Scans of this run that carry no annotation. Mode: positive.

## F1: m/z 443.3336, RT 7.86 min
443.3354 [1000]; 129.0709 [81]; 399.2452 [78]; 401.2019 [69]; 146.0975 [65]; 288.9031 [65]; 139.0741 [63]; 208.1460 [61]
153.0947 [60]; 164.1213 [60]; 230.0792 [60]; 107.0820 [57]; 181.1245 [57]; 383.2308 [56]

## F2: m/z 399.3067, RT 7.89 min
399.3072 [1000]; 250.8734 [93]; 82.9425 [80]; 75.8830 [78]; 190.9416 [77]; 217.0116 [77]; 297.3022 [75]; 179.1367 [73]
310.3089 [71]; 172.1501 [68]; 165.1645 [60]; 209.8155 [46]

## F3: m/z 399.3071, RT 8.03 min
399.3053 [1000]; 77.0371 [142]; 215.1441 [134]; 329.2071 [130]; 294.0170 [120]; 285.1038 [112]; 397.2255 [108]; 379.3445 [106]
269.1088 [91]; 357.1451 [91]; 296.3019 [89]; 314.1338 [85]; 311.3214 [77]; 256.2989 [75]

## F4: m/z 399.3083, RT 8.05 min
399.3087 [1000]; 366.4072 [177]; 256.2992 [149]; 169.0577 [139]; 264.1815 [136]; 286.1120 [120]; 109.0991 [118]; 323.1937 [112]
211.1479 [110]; 285.1276 [104]; 331.2124 [104]; 296.3027 [96]; 88.1098 [94]; 386.0533 [92]

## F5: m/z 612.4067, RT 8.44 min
612.4032 [1000]; 186.1214 [229]; 495.2943 [169]; 389.9144 [138]; 302.2069 [133]; 481.3428 [129]; 117.0882 [125]; 274.1976 [121]
85.0028 [117]; 134.0955 [117]; 610.3787 [115]; 410.0379 [113]; 543.4025 [108]; 223.8825 [104]

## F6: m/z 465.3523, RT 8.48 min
465.3534 [1000]; 311.2895 [151]; 463.3518 [115]; 135.0060 [112]; 441.4051 [102]; 176.0843 [100]; 368.3476 [97]; 353.2259 [94]
353.2670 [94]; 188.9548 [90]; 135.1192 [89]; 110.0728 [87]; 178.8438 [87]; 253.8698 [80]

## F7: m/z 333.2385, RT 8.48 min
224.1278 [1000]; 150.0939 [116]; 194.0802 [103]; 195.0899 [99]; 182.1206 [70]; 110.0603 [66]; 108.9059 [46]; 109.0968 [42]
129.0424 [42]; 77.0422 [41]; 108.0776 [41]; 152.1062 [40]; 106.0638 [39]; 123.0790 [38]

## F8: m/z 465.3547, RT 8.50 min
465.3538 [1000]; 353.2311 [132]; 102.0893 [102]; 248.1415 [99]; 267.2275 [96]; 240.1496 [94]; 463.2955 [94]; 225.0441 [91]
358.2020 [91]; 110.0960 [88]; 198.9627 [88]; 107.0922 [82]; 125.0966 [81]; 204.9489 [76]

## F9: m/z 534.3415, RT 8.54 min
534.3400 [1000]; 422.2176 [217]; 423.2210 [156]; 465.3070 [133]; 113.1097 [129]; 531.3847 [129]; 387.2266 [106]; 169.1200 [94]
417.1659 [87]; 495.2816 [87]; 222.0130 [83]; 420.8893 [83]; 497.3125 [83]; 459.3230 [81]

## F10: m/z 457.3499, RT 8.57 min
457.3502 [1000]; 189.1275 [95]; 295.2186 [90]; 167.9919 [85]; 203.1458 [77]; 128.1208 [76]; 207.0117 [76]; 336.1839 [76]
266.1563 [74]; 454.4020 [74]; 146.0975 [70]; 276.1993 [70]; 397.1309 [70]; 304.1556 [68]

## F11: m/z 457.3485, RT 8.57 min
457.3478 [1000]; 399.2090 [108]; 148.0114 [98]; 178.1297 [95]; 113.0968 [92]; 428.6893 [89]; 161.0894 [80]; 193.1122 [72]
198.9851 [69]; 63.0130 [68]; 313.1940 [68]; 162.0445 [66]; 340.2966 [63]; 334.1637 [59]

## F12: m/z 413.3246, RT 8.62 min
413.3240 [1000]; 140.0746 [135]; 384.0367 [131]; 119.9000 [125]; 107.9663 [123]; 153.0528 [119]; 155.9709 [117]; 151.0624 [115]
102.0537 [112]; 214.2036 [108]; 377.2186 [108]; 135.0595 [106]; 220.9417 [104]; 136.0037 [102]

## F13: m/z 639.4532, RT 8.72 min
215.1431 [1000]; 244.1711 [849]; 233.1786 [798]; 636.4119 [633]; 291.2322 [547]; 186.1266 [540]; 223.1306 [540]; 175.1299 [532]
157.1017 [525]; 176.1375 [511]; 221.8881 [468]; 242.8448 [453]; 389.2646 [446]; 606.3760 [446]

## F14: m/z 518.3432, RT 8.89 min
518.3425 [1000]; 419.4008 [287]; 232.1308 [233]; 516.3931 [230]; 486.3530 [211]; 210.1119 [208]; 125.0187 [202]; 166.0896 [197]
144.0736 [183]; 515.4608 [183]; 221.1364 [166]; 181.0841 [163]; 283.2573 [160]; 417.2743 [160]

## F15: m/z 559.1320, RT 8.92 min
559.1271 [1000]; 373.0944 [264]; 224.0616 [166]; 144.0740 [133]; 133.0844 [129]; 413.2761 [129]; 247.0496 [119]; 139.0786 [110]
221.1336 [108]; 557.1440 [108]; 224.0877 [106]; 132.1090 [104]; 556.2435 [104]; 422.2678 [103]

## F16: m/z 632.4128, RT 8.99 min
632.4142 [1000]; 572.3893 [295]; 520.2906 [248]; 630.4059 [175]; 573.3929 [129]; 105.0368 [118]; 402.2628 [113]; 460.2635 [109]
228.0783 [106]; 521.2947 [101]; 574.3950 [99]; 308.1503 [98]; 302.2167 [97]; 518.2659 [96]

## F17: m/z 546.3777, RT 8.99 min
546.3764 [1000]; 434.2545 [346]; 544.3549 [253]; 322.1176 [207]; 543.3816 [194]; 437.2093 [182]; 221.1771 [175]; 221.0793 [157]
438.1338 [153]; 432.2410 [150]; 258.1392 [148]; 306.9077 [144]; 366.9955 [144]; 149.0947 [141]

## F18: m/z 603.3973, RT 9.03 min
603.3980 [1000]; 409.2691 [250]; 246.1464 [164]; 544.3815 [161]; 491.2787 [159]; 521.3895 [153]; 325.2085 [151]; 333.1373 [150]
542.3455 [146]; 567.9174 [121]; 223.1423 [115]; 390.1985 [113]; 601.5439 [110]; 99.0412 [105]

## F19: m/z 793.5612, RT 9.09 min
793.5670 [1000]; 130.1604 [173]; 406.3271 [136]; 789.6531 [100]; 730.3239 [97]; 365.1005 [94]; 242.2826 [92]; 471.1770 [91]
735.5198 [91]; 416.3608 [89]; 204.9513 [88]; 395.1713 [88]; 425.3038 [88]; 790.4695 [85]

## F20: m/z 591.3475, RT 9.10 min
591.3470 [1000]; 263.1259 [520]; 235.1337 [462]; 531.3336 [295]; 310.3113 [254]; 320.2228 [211]; 121.1055 [205]; 281.1358 [199]
423.1460 [197]; 425.1685 [191]; 589.5461 [191]; 217.1195 [188]; 332.2436 [188]; 444.3000 [188]

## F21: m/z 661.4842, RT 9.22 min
661.4835 [1000]; 551.3282 [130]; 301.2109 [113]; 658.4066 [105]; 389.2133 [90]; 554.2021 [82]; 492.3035 [79]; 270.8700 [77]
620.3639 [76]; 141.0787 [72]; 202.1131 [71]; 344.2471 [71]; 553.3134 [71]; 501.2851 [70]

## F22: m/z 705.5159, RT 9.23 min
563.5045 [1000]; 705.5120 [581]; 564.5079 [244]; 644.4004 [167]; 95.0875 [165]; 288.9607 [165]; 703.4699 [161]; 381.3031 [150]
157.0829 [146]; 557.0324 [143]; 181.9576 [137]; 237.1189 [137]; 136.0641 [133]; 561.4891 [133]

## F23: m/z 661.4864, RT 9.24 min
661.4858 [1000]; 587.4778 [158]; 580.4162 [151]; 339.2191 [149]; 251.1754 [147]; 117.0889 [138]; 204.0588 [138]; 641.4985 [136]
659.4195 [136]; 602.3907 [133]; 115.0863 [131]; 227.1991 [131]; 301.1381 [131]; 497.2862 [131]

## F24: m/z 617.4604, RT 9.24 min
617.4553 [1000]; 557.3909 [370]; 615.5692 [252]; 386.2169 [172]; 311.1551 [158]; 125.1009 [143]; 383.3079 [133]; 186.1183 [131]
139.1207 [125]; 615.6030 [123]; 184.9837 [121]; 156.1844 [118]; 288.1226 [118]; 176.0397 [116]

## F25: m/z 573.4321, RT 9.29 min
573.4314 [1000]; 312.8246 [135]; 367.2198 [132]; 87.0474 [122]; 566.4641 [121]; 312.1569 [117]; 498.8126 [115]; 571.4333 [115]
235.0232 [110]; 442.3042 [101]; 162.1255 [99]; 402.9752 [97]; 228.0571 [96]; 566.9993 [96]

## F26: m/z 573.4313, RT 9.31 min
573.4322 [1000]; 509.2871 [146]; 48.0729 [132]; 162.0469 [116]; 233.1465 [116]; 315.2270 [116]; 384.7805 [110]; 241.0096 [101]
167.0345 [100]; 263.9002 [100]; 514.9689 [100]; 140.0696 [98]; 177.0879 [94]; 275.0833 [94]

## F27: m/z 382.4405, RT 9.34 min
382.4441 [1000]; 324.3241 [270]; 214.2531 [209]; 323.3473 [147]; 94.0259 [141]; 95.0872 [141]; 142.1265 [133]; 179.9545 [133]
80.9504 [131]; 212.2470 [115]; 85.1017 [111]; 123.0440 [111]; 255.0531 [109]; 87.0401 [107]

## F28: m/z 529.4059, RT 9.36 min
529.4090 [1000]; 133.0844 [160]; 158.0832 [109]; 211.0380 [105]; 127.0742 [98]; 302.9777 [95]; 335.0363 [93]; 185.0812 [90]
185.8880 [90]; 211.0640 [84]; 325.1405 [83]; 302.8254 [80]; 177.1043 [78]; 107.0819 [74]

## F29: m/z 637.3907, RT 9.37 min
211.0966 [1000]; 637.3870 [417]; 635.3737 [326]; 251.0895 [272]; 554.4180 [270]; 212.0965 [248]; 578.3876 [234]; 271.1147 [223]
334.1636 [214]; 525.2726 [176]; 377.3108 [170]; 77.0092 [167]; 119.0829 [167]; 136.1102 [167]

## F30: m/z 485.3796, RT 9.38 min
485.3799 [1000]; 445.2590 [103]; 132.9831 [100]; 460.3647 [100]; 201.1438 [95]; 443.3277 [95]; 123.1141 [91]; 482.9687 [90]
376.2061 [88]; 389.2690 [87]; 442.1314 [85]; 169.0803 [83]; 87.0416 [82]; 461.3804 [82]

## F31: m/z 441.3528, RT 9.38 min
441.3531 [1000]; 101.0671 [154]; 438.4998 [136]; 143.0066 [125]; 385.1617 [118]; 341.1945 [113]; 283.1729 [100]; 439.2852 [98]
363.2940 [93]; 202.9948 [89]; 120.0803 [87]; 87.0434 [85]; 46.0748 [83]; 184.8819 [83]

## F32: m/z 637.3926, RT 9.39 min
211.0942 [1000]; 635.3736 [907]; 637.3854 [466]; 538.4021 [293]; 325.1587 [262]; 634.4203 [244]; 271.1168 [241]; 105.0669 [228]
283.2683 [210]; 305.1710 [210]; 223.1001 [204]; 315.0708 [198]; 211.1366 [194]; 311.2812 [194]

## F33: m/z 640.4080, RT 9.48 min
640.4052 [1000]; 638.4142 [453]; 637.3931 [337]; 638.6029 [266]; 229.1420 [233]; 200.1192 [231]; 145.0855 [212]; 211.0947 [183]
87.0426 [173]; 133.0859 [173]; 313.2606 [137]; 124.0824 [135]; 319.1995 [133]; 316.7111 [131]

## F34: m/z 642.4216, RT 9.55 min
642.4237 [1000]; 640.9174 [614]; 640.4058 [439]; 133.0853 [260]; 429.2778 [193]; 188.0986 [182]; 498.4528 [175]; 234.1827 [168]
255.0941 [164]; 305.2308 [164]; 627.1096 [159]; 117.0924 [155]; 413.2897 [152]; 134.0913 [148]

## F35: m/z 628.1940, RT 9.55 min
355.0697 [1000]; 371.0994 [740]; 356.0719 [674]; 223.0647 [527]; 372.1007 [527]; 357.0703 [356]; 281.0459 [307]; 361.0338 [297]
374.0998 [260]; 225.0628 [258]; 445.1165 [248]; 298.0744 [225]; 299.0595 [223]; 308.1472 [206]

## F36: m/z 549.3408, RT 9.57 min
549.3372 [1000]; 377.1945 [842]; 165.0539 [785]; 546.3789 [696]; 183.0651 [630]; 547.3763 [627]; 437.2053 [467]; 376.1815 [347]
434.2491 [289]; 490.3405 [275]; 284.1489 [258]; 298.3466 [241]; 181.0900 [235]; 490.3085 [232]

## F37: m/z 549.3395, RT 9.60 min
549.3455 [1000]; 489.3131 [696]; 183.0679 [558]; 184.0661 [458]; 546.3787 [376]; 377.1928 [323]; 317.1726 [296]; 547.3831 [286]
165.0491 [278]; 295.1898 [243]; 137.0616 [241]; 85.0304 [230]; 184.8842 [217]; 109.0661 [206]

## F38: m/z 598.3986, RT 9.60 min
598.3958 [1000]; 133.0855 [166]; 596.3818 [130]; 144.0781 [128]; 266.1436 [82]; 343.2411 [80]; 377.2152 [80]; 448.3966 [79]
410.7430 [78]; 378.2378 [77]; 210.1183 [76]; 465.3112 [74]; 211.1685 [73]; 89.0566 [71]

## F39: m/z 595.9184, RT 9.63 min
594.4117 [1000]; 327.3327 [943]; 593.3963 [791]; 133.0843 [782]; 144.0771 [718]; 232.1350 [669]; 190.1154 [637]; 593.4387 [621]
219.1161 [581]; 593.6179 [581]; 544.6349 [557]; 321.1167 [532]; 177.0725 [524]; 263.1677 [508]

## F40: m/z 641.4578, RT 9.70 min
477.3192 [1000]; 280.1547 [805]; 639.4281 [523]; 641.4494 [508]; 584.3950 [425]; 234.1474 [409]; 298.1650 [378]; 281.1566 [366]
478.3216 [358]; 262.1411 [292]; 260.1284 [209]; 586.4044 [194]; 479.3252 [190]; 532.2838 [187]

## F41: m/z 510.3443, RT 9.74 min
510.3443 [1000]; 508.3700 [137]; 508.3304 [125]; 221.1363 [115]; 507.3143 [104]; 356.8707 [98]; 333.2054 [97]; 188.0998 [96]
369.7991 [96]; 508.2511 [96]; 174.0985 [93]; 471.3325 [92]; 499.3806 [92]; 183.2062 [88]

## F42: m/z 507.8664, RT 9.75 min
144.0771 [1000]; 177.1098 [888]; 133.0854 [858]; 505.3344 [784]; 421.2468 [619]; 145.0802 [560]; 210.1144 [552]; 232.1337 [545]
188.0951 [515]; 166.0901 [508]; 80.0513 [500]; 489.9543 [485]; 327.1974 [478]; 391.1981 [478]

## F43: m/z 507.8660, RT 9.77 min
133.0818 [1000]; 221.1399 [490]; 210.1211 [359]; 482.2619 [333]; 117.0952 [329]; 144.0714 [325]; 223.1449 [308]; 162.0543 [295]
157.1198 [291]; 481.2540 [274]; 151.1108 [257]; 273.1575 [257]; 505.2961 [253]; 505.3685 [253]

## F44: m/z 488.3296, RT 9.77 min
488.3271 [1000]; 188.1031 [261]; 137.0555 [173]; 485.3871 [166]; 102.0710 [149]; 133.0956 [147]; 355.2387 [128]; 240.2722 [126]
210.1116 [124]; 292.2162 [116]; 111.1180 [114]; 457.3250 [114]; 419.2292 [112]; 86.0947 [110]

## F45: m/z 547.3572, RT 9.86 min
157.0833 [1000]; 413.2667 [687]; 414.2646 [217]; 545.4520 [168]; 302.1399 [155]; 545.4034 [144]; 301.1402 [119]; 189.0365 [91]
123.1142 [90]; 330.2639 [86]; 141.0072 [84]; 158.0179 [83]; 197.0207 [82]; 301.1877 [82]

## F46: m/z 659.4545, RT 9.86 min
659.4517 [1000]; 599.4341 [452]; 292.1530 [406]; 577.4498 [354]; 426.2558 [348]; 274.1404 [325]; 601.4280 [304]; 656.4585 [298]
465.3286 [296]; 578.4378 [296]; 246.1510 [290]; 657.3734 [232]; 443.3402 [217]; 269.1556 [214]

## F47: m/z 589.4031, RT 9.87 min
199.1296 [1000]; 190.1254 [159]; 587.5323 [139]; 199.0124 [96]; 104.9488 [85]; 589.3967 [85]; 115.0753 [83]; 332.2090 [74]
434.2085 [74]; 360.2011 [72]; 406.2288 [71]; 407.2310 [71]; 587.4258 [70]; 291.1972 [68]

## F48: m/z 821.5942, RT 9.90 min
821.5959 [1000]; 125.9250 [36]; 342.3568 [36]; 651.0905 [35]; 707.0680 [35]; 625.5325 [34]; 394.2198 [32]; 802.1827 [32]
588.0658 [30]; 185.8771 [30]; 413.2612 [30]; 819.6500 [30]; 278.2178 [29]; 655.4856 [29]

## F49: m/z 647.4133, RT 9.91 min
647.4089 [1000]; 235.1323 [663]; 281.1380 [392]; 645.4510 [337]; 263.1289 [310]; 587.3903 [275]; 217.1156 [252]; 475.2725 [243]
588.3990 [206]; 282.1389 [190]; 535.2888 [188]; 520.3875 [163]; 251.0809 [158]; 115.0735 [156]

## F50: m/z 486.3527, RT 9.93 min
486.3528 [1000]; 374.2258 [573]; 484.3733 [295]; 262.1006 [255]; 484.2984 [184]; 375.2299 [172]; 294.2348 [163]; 298.2689 [158]
109.1051 [156]; 178.0391 [149]; 203.1109 [139]; 376.2336 [139]; 223.1242 [137]; 252.8761 [137]

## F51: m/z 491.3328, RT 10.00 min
491.3301 [1000]; 379.2034 [260]; 191.0262 [253]; 239.8717 [247]; 457.3375 [223]; 360.9565 [212]; 213.0117 [205]; 184.8834 [192]
380.2736 [188]; 488.3620 [188]; 489.2914 [188]; 295.2073 [178]; 423.7388 [178]; 357.1144 [175]

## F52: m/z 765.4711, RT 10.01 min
765.4728 [1000]; 763.4634 [420]; 283.1177 [241]; 477.3138 [234]; 762.4934 [170]; 703.4601 [166]; 761.5098 [166]; 224.2866 [152]
233.1703 [148]; 445.1003 [146]; 95.0966 [144]; 763.0186 [141]; 237.1151 [139]; 130.0991 [133]

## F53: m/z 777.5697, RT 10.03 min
777.5685 [1000]; 117.0904 [433]; 621.4202 [287]; 563.3763 [264]; 175.1326 [251]; 233.1770 [226]; 414.2269 [215]; 673.5400 [209]
775.5507 [204]; 229.1484 [201]; 541.2960 [201]; 447.2962 [196]; 478.0033 [196]; 431.2785 [185]

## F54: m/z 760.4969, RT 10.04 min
760.4976 [1000]; 237.1097 [265]; 758.4871 [196]; 306.1072 [179]; 303.1407 [157]; 125.0033 [155]; 617.5346 [152]; 729.0262 [152]
757.4891 [152]; 338.1588 [150]; 366.2036 [150]; 381.1749 [150]; 156.0432 [146]; 443.1748 [143]

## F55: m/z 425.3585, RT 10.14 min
425.3594 [1000]; 101.0573 [38]; 221.2337 [37]; 326.8952 [31]; 402.3802 [31]; 139.1487 [30]; 236.8090 [30]; 352.2477 [28]
395.1791 [27]; 334.1958 [26]; 363.2453 [24]; 137.1347 [20]; 382.9690 [20]; 387.3150 [20]

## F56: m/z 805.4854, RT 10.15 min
415.1757 [1000]; 471.2382 [1000]; 527.2972 [961]; 528.3003 [488]; 416.1805 [253]; 731.4128 [242]; 619.2874 [235]; 149.0575 [231]
620.2839 [225]; 581.2516 [214]; 472.2365 [203]; 564.2247 [182]; 676.3497 [165]; 563.2285 [164]

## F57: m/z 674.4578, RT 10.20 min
674.4579 [1000]; 294.1325 [567]; 293.1696 [392]; 477.3110 [310]; 421.2566 [297]; 335.2197 [283]; 239.0846 [209]; 417.2986 [171]
502.3175 [145]; 250.1413 [142]; 391.2772 [142]; 350.1936 [136]; 336.2188 [132]; 361.2356 [129]

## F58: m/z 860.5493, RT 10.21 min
860.5469 [1000]; 527.2979 [142]; 858.5350 [113]; 528.3300 [112]; 619.2846 [101]; 471.2349 [88]; 731.4100 [80]; 160.1093 [74]
804.5209 [72]; 528.2944 [71]; 800.5256 [65]; 415.1700 [64]; 302.2064 [62]; 215.2111 [61]

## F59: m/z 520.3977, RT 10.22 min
250.1441 [1000]; 520.3954 [583]; 191.1079 [357]; 296.1473 [314]; 278.1386 [289]; 209.1172 [235]; 408.2748 [200]; 407.2330 [172]
251.1467 [172]; 192.1075 [159]; 149.0970 [150]; 297.1505 [132]; 208.1293 [129]; 190.1241 [123]

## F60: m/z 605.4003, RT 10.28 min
603.4161 [1000]; 605.4015 [786]; 602.4304 [284]; 493.2814 [278]; 322.1597 [261]; 216.1400 [229]; 233.1212 [212]; 422.1655 [212]
141.0690 [209]; 489.2991 [209]; 348.2932 [206]; 434.2925 [203]; 296.9044 [197]; 176.0740 [188]

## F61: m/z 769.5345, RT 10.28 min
769.5319 [1000]; 334.1631 [463]; 421.2539 [362]; 353.1814 [289]; 389.1983 [282]; 430.2886 [267]; 560.2779 [263]; 654.4553 [244]
350.1692 [238]; 390.2218 [238]; 206.1399 [235]; 399.2365 [235]; 689.4758 [219]; 261.1720 [213]

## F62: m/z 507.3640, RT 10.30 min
507.3652 [1000]; 505.3415 [424]; 395.2394 [309]; 394.2307 [205]; 255.2495 [197]; 451.2924 [179]; 371.1624 [169]; 146.9152 [153]
135.1192 [141]; 504.8281 [137]; 296.8904 [135]; 155.0658 [129]; 157.0849 [126]; 109.0989 [125]

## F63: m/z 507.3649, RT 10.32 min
507.3661 [1000]; 235.1662 [158]; 183.0609 [156]; 505.3390 [152]; 505.4249 [146]; 340.1642 [136]; 273.1859 [134]; 287.0740 [132]
338.1653 [130]; 305.2758 [128]; 95.0851 [123]; 279.0738 [119]; 396.3182 [119]; 296.9111 [115]

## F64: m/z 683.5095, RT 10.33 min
308.1468 [1000]; 519.3680 [396]; 574.3329 [350]; 262.1412 [294]; 288.1185 [288]; 626.4429 [244]; 278.1358 [234]; 280.1594 [207]
520.3618 [203]; 576.3467 [195]; 628.4451 [195]; 627.4443 [176]; 521.3854 [170]; 99.0807 [159]

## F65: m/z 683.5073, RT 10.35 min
308.1483 [1000]; 519.3607 [695]; 306.1341 [368]; 574.3358 [347]; 380.2340 [231]; 309.1481 [227]; 262.1393 [217]; 551.3266 [203]
520.3635 [199]; 380.2014 [179]; 521.3655 [169]; 328.7659 [159]; 203.1277 [151]; 157.1044 [145]

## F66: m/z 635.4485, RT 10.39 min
635.4487 [1000]; 633.4315 [696]; 521.3241 [224]; 522.3095 [210]; 523.3291 [200]; 410.1946 [174]; 521.3060 [170]; 505.3161 [169]
524.3201 [167]; 467.2137 [151]; 497.2763 [139]; 409.1760 [137]; 523.4172 [137]; 154.0922 [136]

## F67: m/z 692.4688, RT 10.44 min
692.4615 [1000]; 690.4778 [733]; 689.4625 [644]; 632.4464 [388]; 610.4657 [359]; 688.4681 [296]; 284.8144 [244]; 229.0992 [223]
408.1985 [206]; 577.5208 [197]; 207.0969 [194]; 212.0638 [194]; 610.5518 [194]; 201.1298 [191]

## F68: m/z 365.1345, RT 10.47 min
349.3209 [1000]; 107.9618 [919]; 327.2041 [811]; 305.1503 [797]; 184.8899 [729]; 284.3015 [648]; 159.8073 [635]; 363.1894 [608]
365.1342 [608]; 226.9530 [595]; 172.1209 [554]; 183.1790 [554]; 59.0729 [527]; 193.0840 [487]

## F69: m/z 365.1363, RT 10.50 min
184.8884 [1000]; 183.1844 [857]; 284.2963 [857]; 344.8267 [746]; 324.3568 [730]; 267.0851 [714]; 347.1933 [698]; 349.1890 [698]
349.3227 [571]; 337.8449 [428]

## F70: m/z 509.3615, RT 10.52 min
509.3645 [1000]; 507.3286 [233]; 397.2338 [229]; 398.2423 [200]; 132.9933 [136]; 332.9744 [132]; 89.0625 [131]; 493.4793 [115]
339.2099 [109]; 458.4425 [107]; 177.1581 [106]; 399.8586 [97]; 265.1367 [95]; 507.2820 [93]

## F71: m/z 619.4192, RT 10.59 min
619.4197 [1000]; 616.5723 [179]; 617.4720 [127]; 616.6042 [122]; 508.3086 [100]; 296.2240 [96]; 93.0724 [93]; 176.0666 [93]
384.2476 [93]; 449.9091 [87]; 616.4272 [85]; 616.4521 [85]; 227.1328 [83]; 573.3614 [80]

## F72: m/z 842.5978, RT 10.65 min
186.1237 [1000]; 244.1629 [925]; 157.1097 [753]; 117.0884 [720]; 842.6025 [677]; 233.1778 [462]; 291.2166 [436]; 115.0762 [409]
200.1195 [398]; 215.1437 [398]; 756.9789 [387]; 840.1482 [376]; 287.6861 [371]; 591.5033 [360]

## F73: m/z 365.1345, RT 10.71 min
160.9856 [1000]; 119.0870 [877]; 184.8916 [861]; 363.1650 [800]; 83.0346 [769]; 188.1413 [677]; 263.2414 [646]; 80.9520 [615]
251.0900 [615]; 183.2006 [554]; 363.3248 [508]; 317.2097 [354]

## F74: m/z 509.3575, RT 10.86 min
509.3622 [1000]; 397.2390 [447]; 507.3253 [424]; 398.2404 [244]; 285.1071 [228]; 356.1949 [175]; 371.1636 [141]; 246.1004 [119]
283.2635 [118]; 302.2304 [115]; 144.1025 [113]; 507.2652 [111]; 225.9303 [106]; 84.9531 [105]

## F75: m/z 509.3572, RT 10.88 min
509.3585 [1000]; 397.2328 [608]; 398.2406 [245]; 256.2580 [241]; 371.1641 [172]; 507.3322 [168]; 137.0531 [149]; 184.9861 [147]
349.9046 [135]; 311.0894 [125]; 123.1120 [120]; 250.0921 [120]; 379.9481 [118]; 107.9632 [116]

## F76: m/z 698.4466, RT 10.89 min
698.4395 [1000]; 191.9077 [451]; 186.1220 [432]; 229.1566 [414]; 637.3151 [407]; 559.5085 [401]; 525.2821 [395]; 310.3220 [389]
533.2259 [383]; 145.0824 [376]; 234.1853 [376]; 330.9691 [364]; 439.8858 [358]; 182.8940 [352]

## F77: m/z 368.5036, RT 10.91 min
324.3983 [1000]; 325.3973 [326]; 175.0374 [298]; 299.1175 [284]; 337.7491 [275]; 220.1360 [271]; 184.9266 [266]; 117.8535 [252]
366.4488 [234]; 163.0809 [229]; 303.2372 [229]; 176.1043 [225]; 185.2187 [225]; 309.2666 [216]

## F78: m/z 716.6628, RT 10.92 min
716.6653 [1000]; 335.2946 [658]; 158.9988 [278]; 391.3661 [257]; 336.2965 [249]; 350.2974 [228]; 212.1799 [219]; 515.5109 [208]
166.1290 [190]; 444.3802 [190]; 408.2119 [178]; 164.0497 [175]; 92.0270 [172]; 90.9943 [170]

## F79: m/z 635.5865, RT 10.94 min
635.5862 [1000]; 633.5706 [447]; 523.4354 [251]; 521.4219 [135]; 522.4237 [100]; 524.4412 [71]; 371.2439 [61]; 579.5110 [46]
411.2810 [43]; 633.6763 [43]; 449.3531 [42]; 525.4443 [40]; 467.3106 [40]; 283.3411 [34]

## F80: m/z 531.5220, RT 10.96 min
105.0238 [1000]; 529.5246 [266]; 158.9977 [254]; 81.0897 [247]; 89.0290 [180]; 107.0312 [180]; 84.0433 [177]; 123.0344 [166]
192.0865 [151]; 255.1055 [151]; 507.4530 [149]; 273.2538 [146]; 85.1185 [144]; 381.8907 [139]

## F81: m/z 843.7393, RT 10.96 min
843.7355 [1000]; 553.5109 [480]; 839.8258 [358]; 229.1870 [336]; 843.7433 [309]; 203.1705 [284]; 554.5211 [278]; 87.0651 [275]
116.1419 [275]; 157.1569 [269]; 258.2218 [229]; 287.2436 [226]; 390.3485 [223]; 106.9942 [220]

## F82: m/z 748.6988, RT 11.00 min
748.6985 [1000]; 688.6697 [290]; 554.5215 [143]; 689.6711 [122]; 666.6844 [88]; 211.1170 [84]; 312.2883 [80]; 636.5511 [76]
246.1512 [72]; 690.6620 [69]; 442.3723 [55]; 95.1084 [54]; 576.5090 [54]; 745.3563 [53]

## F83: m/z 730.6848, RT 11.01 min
730.6855 [1000]; 728.6647 [148]; 239.1451 [133]; 237.1300 [84]; 728.1301 [83]; 729.1633 [81]; 293.2483 [77]; 727.6150 [77]
619.5367 [75]; 686.5857 [68]; 561.4576 [63]; 261.1342 [56]; 727.6896 [55]; 229.1452 [52]

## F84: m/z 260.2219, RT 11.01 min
175.1028 [1000]; 260.2197 [856]; 147.0973 [415]; 176.1040 [227]; 146.0939 [214]; 188.1139 [205]; 175.1360 [144]; 245.1275 [142]
142.1132 [140]; 187.1053 [135]; 174.9703 [124]; 187.1270 [124]; 186.0947 [120]; 204.1472 [114]

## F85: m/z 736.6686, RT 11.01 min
734.6752 [1000]; 736.6666 [756]; 733.6483 [576]; 239.1463 [526]; 240.1416 [206]; 191.1161 [190]; 237.1245 [189]; 257.1613 [172]
509.3441 [151]; 297.1613 [145]; 673.6108 [145]; 369.3107 [142]; 195.1611 [128]; 186.1628 [118]

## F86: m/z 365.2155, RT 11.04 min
126.9972 [1000]; 289.1834 [955]; 349.3922 [833]; 363.4178 [606]; 90.9948 [576]; 258.0811 [439]; 166.1941 [348]

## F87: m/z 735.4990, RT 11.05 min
735.4976 [1000]; 733.4913 [344]; 239.0905 [340]; 237.0772 [156]; 209.0797 [114]; 675.4796 [109]; 240.0953 [102]; 732.5327 [101]
221.0796 [97]; 673.4639 [84]; 157.1199 [82]; 193.0843 [82]; 674.4626 [81]; 731.5315 [70]

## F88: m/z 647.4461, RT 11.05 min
647.4454 [1000]; 211.0587 [606]; 286.1437 [272]; 536.3318 [259]; 304.1563 [250]; 190.1226 [242]; 350.1531 [189]; 193.0551 [176]
645.4968 [158]; 490.3521 [146]; 322.1628 [129]; 535.3246 [121]; 462.2805 [118]; 276.1570 [115]

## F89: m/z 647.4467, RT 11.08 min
647.4478 [1000]; 229.0713 [422]; 211.0614 [418]; 535.3252 [271]; 286.1425 [221]; 193.0488 [178]; 165.0573 [172]; 475.3132 [164]
363.1770 [136]; 276.1551 [129]; 645.4890 [127]; 341.1987 [98]; 304.1550 [95]; 350.1606 [93]

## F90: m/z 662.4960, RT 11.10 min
662.4982 [1000]; 551.3652 [169]; 420.3067 [135]; 550.3681 [105]; 660.4808 [98]; 295.2054 [90]; 337.1547 [90]; 466.3283 [90]
391.2075 [83]; 226.9423 [82]; 180.0376 [81]; 334.1973 [77]; 551.0297 [75]; 562.9698 [75]

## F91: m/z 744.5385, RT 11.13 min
744.5374 [1000]; 684.4606 [179]; 742.5178 [173]; 218.1762 [111]; 684.5074 [111]; 603.4097 [110]; 632.4183 [107]; 223.0985 [103]
323.2301 [103]; 399.9532 [103]; 220.1952 [99]; 741.4195 [97]; 195.0001 [95]; 369.8005 [95]

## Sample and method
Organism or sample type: Pseudomonas aeruginosa
Acquired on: maXis
Preparation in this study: Isolates grown on Todd Hewitt agar plates, extracted and analyzed by LC-MS on a maXis qTOF.
Run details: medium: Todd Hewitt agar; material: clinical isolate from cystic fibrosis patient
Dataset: CF Strains Todd Hewitt Agar
